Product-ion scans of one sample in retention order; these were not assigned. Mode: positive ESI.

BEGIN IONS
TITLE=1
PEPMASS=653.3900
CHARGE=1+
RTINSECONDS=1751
51.926 2
57.070 2
89.060 2
131.959 1
325.270 15
573.336 9
573.432 100
574.437 11
END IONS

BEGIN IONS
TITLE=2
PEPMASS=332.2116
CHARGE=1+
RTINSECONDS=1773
91.054 2
98.984 27
174.939 2
176.988 2
180.864 2
241.867 2
242.864 6
258.876 4
259.877 12
260.875 38
268.263 8
269.267 17
270.270 65
271.272 5
285.856 4
286.854 12
302.866 3
303.868 14
304.864 44
332.212 100
END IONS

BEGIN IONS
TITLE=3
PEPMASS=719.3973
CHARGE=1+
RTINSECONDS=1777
58.922 1
59.050 2
115.914 1
258.267 1
276.028 1
401.464 1
520.053 2
719.397 100
END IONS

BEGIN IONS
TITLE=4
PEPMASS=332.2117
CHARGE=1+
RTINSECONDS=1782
57.070 2
91.055 2
98.984 27
174.939 2
176.938 2
176.989 3
180.864 3
241.866 2
242.863 6
258.877 5
259.877 11
260.874 37
268.263 8
269.266 18
270.270 64
271.273 7
285.857 4
286.854 13
302.866 3
303.867 14
304.864 44
332.212 100
END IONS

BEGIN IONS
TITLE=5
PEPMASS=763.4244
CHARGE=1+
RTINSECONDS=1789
59.083 2
60.032 2
70.942 2
89.060 3
619.992 2
763.423 100
END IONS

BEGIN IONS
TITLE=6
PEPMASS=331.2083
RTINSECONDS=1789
98.984 29
174.992 1
176.989 2
178.866 1
240.866 3
258.877 16
259.877 2
268.263 14
269.266 100
270.269 13
284.855 5
302.867 20
303.868 2
331.208 98
END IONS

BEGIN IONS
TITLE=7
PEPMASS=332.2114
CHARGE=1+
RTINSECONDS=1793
67.052 3
98.984 28
176.989 3
180.864 3
242.863 5
258.877 6
259.877 12
260.874 36
268.263 7
269.266 17
270.270 64
271.272 7
285.857 5
286.854 13
302.868 2
303.867 15
304.864 44
332.212 100
END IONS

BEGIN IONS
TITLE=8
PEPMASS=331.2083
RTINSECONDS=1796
98.984 26
176.989 2
178.866 1
240.866 3
258.877 17
259.877 2
268.263 15
269.266 98
270.270 15
284.856 6
302.867 21
303.867 2
331.209 100
END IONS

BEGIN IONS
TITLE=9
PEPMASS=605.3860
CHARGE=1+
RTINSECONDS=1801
59.050 2
103.945 2
133.836 1
204.004 1
207.232 1
209.996 2
326.338 2
488.546 2
525.308 7
605.388 100
END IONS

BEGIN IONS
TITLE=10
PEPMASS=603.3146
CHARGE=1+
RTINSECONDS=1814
59.050 3
71.086 2
85.869 2
87.044 2
89.060 3
90.977 3
104.107 3
133.086 2
151.913 2
161.203 2
173.087 2
191.810 2
442.872 2
455.248 2
483.369 3
603.311 100
END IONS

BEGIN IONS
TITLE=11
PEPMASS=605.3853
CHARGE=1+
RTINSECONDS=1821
92.017 1
104.107 3
213.942 1
525.308 2
605.391 100
END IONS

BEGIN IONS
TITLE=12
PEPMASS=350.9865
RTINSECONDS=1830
57.071 4
59.050 9
62.061 5
95.086 4
101.060 88
111.926 3
139.015 36
196.975 5
212.871 3
215.024 9
217.195 3
272.980 31
274.872 11
274.978 54
275.004 3
290.245 100
292.261 3
315.128 6
317.146 14
336.275 5
337.204 4
350.987 55
END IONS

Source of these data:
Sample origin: Bathymodiolus gladius
Instrument: Q Exactive
Preparation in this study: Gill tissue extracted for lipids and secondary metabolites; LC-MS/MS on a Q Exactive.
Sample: material: gill tissue
Dataset: Bathymodiolus comp
